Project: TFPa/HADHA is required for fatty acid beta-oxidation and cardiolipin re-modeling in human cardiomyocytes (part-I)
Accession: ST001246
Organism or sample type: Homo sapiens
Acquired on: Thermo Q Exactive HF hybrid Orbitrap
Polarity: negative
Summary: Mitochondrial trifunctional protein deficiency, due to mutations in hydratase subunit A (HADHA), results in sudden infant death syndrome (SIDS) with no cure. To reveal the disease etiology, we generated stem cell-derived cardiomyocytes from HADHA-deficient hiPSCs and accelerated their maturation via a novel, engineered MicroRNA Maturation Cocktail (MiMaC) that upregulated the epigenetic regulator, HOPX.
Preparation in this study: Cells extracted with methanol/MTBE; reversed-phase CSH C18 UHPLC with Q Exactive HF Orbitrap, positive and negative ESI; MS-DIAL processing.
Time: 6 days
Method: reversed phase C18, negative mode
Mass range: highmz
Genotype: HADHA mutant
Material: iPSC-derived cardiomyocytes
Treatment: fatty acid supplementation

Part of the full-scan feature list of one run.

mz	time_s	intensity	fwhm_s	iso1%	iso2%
1746.1914	310	2.0e4	3	-	-
1693.1863	310	1.8e4	3	-	-
1592.1565	310	2.6e4	2	-	-
1718.1890	310	2.2e4	6	85	-
1584.1465	311	1.1e5	10	-	-
1681.1381	311	2.2e4	2	-	-
1593.1793	311	2.2e4	1	-	-
1692.1850	311	2.0e4	3	-	-
1596.1696	311	1.2e5	3	-	-
1650.1770	311	5.1e4	4	91	-
1569.1741	311	4.7e4	2	-	-
1725.1935	311	4.0e4	2	104	-
1699.1822	311	3.5e4	3	121	-
1658.1591	311	2.9e4	4	-	-
1687.2031	311	2.2e4	3	59	-
1297.8358	311	3.6e4	3	72	33
1705.1704	311	3.6e4	3	97	94
1701.1899	311	2.5e4	3	-	-
1727.2111	311	2.0e4	2	-	-
1594.1841	312	9.0e4	2	97	-
1568.1700	312	4.6e4	2	-	-
1683.1840	312	6.3e4	2	94	55
1482.0853	312	5.9e4	4	-	-
1255.7898	312	3.0e4	3	63	-
1588.0884	312	5.3e4	2	72	-
1614.1149	312	4.9e4	1	108	61
1535.0353	312	4.6e4	1	-	-
1510.0209	312	2.8e4	2	114	-
1621.1931	312	1.9e4	2	-	-
1661.0880	312	3.5e4	2	96	49
1560.0551	312	2.7e4	2	102	-
1418.9975	312	1.7e4	1	70	79
1276.0186	313	8.7e4	2	83	41
1480.0727	313	7.5e4	2	99	-
1440.0859	313	6.0e4	4	-	-
1343.8164	313	4.1e4	2	78	33
1600.1221	313	3.7e4	1	-	-
1550.0113	313	3.5e4	2	87	50
1586.0631	313	2.6e4	2	103	-
1396.0134	313	1.3e5	3	136	92
1438.0272	313	6.6e4	3	86	-
1543.9999	313	5.3e4	2	98	-
1486.0271	313	3.5e4	2	98	-
1277.8124	313	2.3e4	4	-	-
1738.2131	313	2.2e4	1	-	-
1437.0995	313	2.2e4	2	-	-
1727.1835	313	1.8e4	2	-	-
1486.1383	313	1.8e4	3	-	-
1716.6873	313	2.5e4	2	90	-
1431.0218	313	2.5e4	3	-	-
1985.3305	314	1.4e5	3	129	66
1445.8189	314	9.6e4	2	97	47
1441.0894	314	8.6e4	4	-	-
1614.1738	314	6.0e4	2	33	-
1246.8570	314	4.9e4	4	-	-
1959.3182	314	4.6e4	3	95	-
1557.1992	314	4.4e4	4	77	-
1646.1970	314	3.2e4	3	107	-
1446.7617	314	2.9e4	3	274	-
1716.1891	314	2.9e4	2	79	-
1546.0017	314	2.6e4	2	-	-
1260.0216	314	2.2e4	2	-	-
1278.8100	314	2.1e4	4	-	-
1444.0944	314	1.8e4	4	-	-
1399.0132	314	5.3e4	5	-	-
1221.8257	314	4.8e4	3	96	52
1719.2266	314	3.9e4	2	155	-
1448.2116	314	3.0e4	2	-	-
1426.0327	314	2.3e4	3	-	-
1626.9429	314	2.1e4	3	91	-
1751.2255	314	1.8e4	2	-	-
1446.2471	314	7.8e4	3	104	52
1335.9126	314	6.2e4	3	78	45
1293.8651	314	2.7e4	3	-	-
1251.7933	314	2.2e4	2	-	-
1504.1557	314	2.2e4	2	-	-
1536.1211	315	1.3e5	5	44	-
1484.1439	315	7.3e4	3	52	-
1442.0920	315	5.5e4	4	58	-
1992.4125	315	5.2e4	3	142	80
1723.2608	315	4.7e4	2	98	-
1453.3254	315	3.7e4	2	-	-
1495.1267	315	3.5e4	3	-	-
1583.2203	315	1.0e5	3	96	-
1723.7707	315	4.8e4	2	-	-
1522.1013	315	4.0e4	2	-	-
1707.2188	315	3.0e4	2	-	-
1487.0612	315	2.8e4	2	-	-
1292.0517	315	2.5e4	2	87	-
1460.0526	315	2.4e4	3	88	-
1966.3928	315	2.3e4	2	144	-
1245.0248	315	1.1e5	2	83	40
1732.7305	315	3.4e4	3	79	-
1733.2317	315	3.3e4	3	-	-
1663.2004	316	2.2e4	2	-	-
1736.7710	316	2.1e4	2	-	-
1494.0243	316	1.5e5	3	85	-
1506.1935	316	1.2e5	3	92	49
1422.0298	316	9.0e4	6	-	-
1467.1085	316	7.5e4	5	-	-
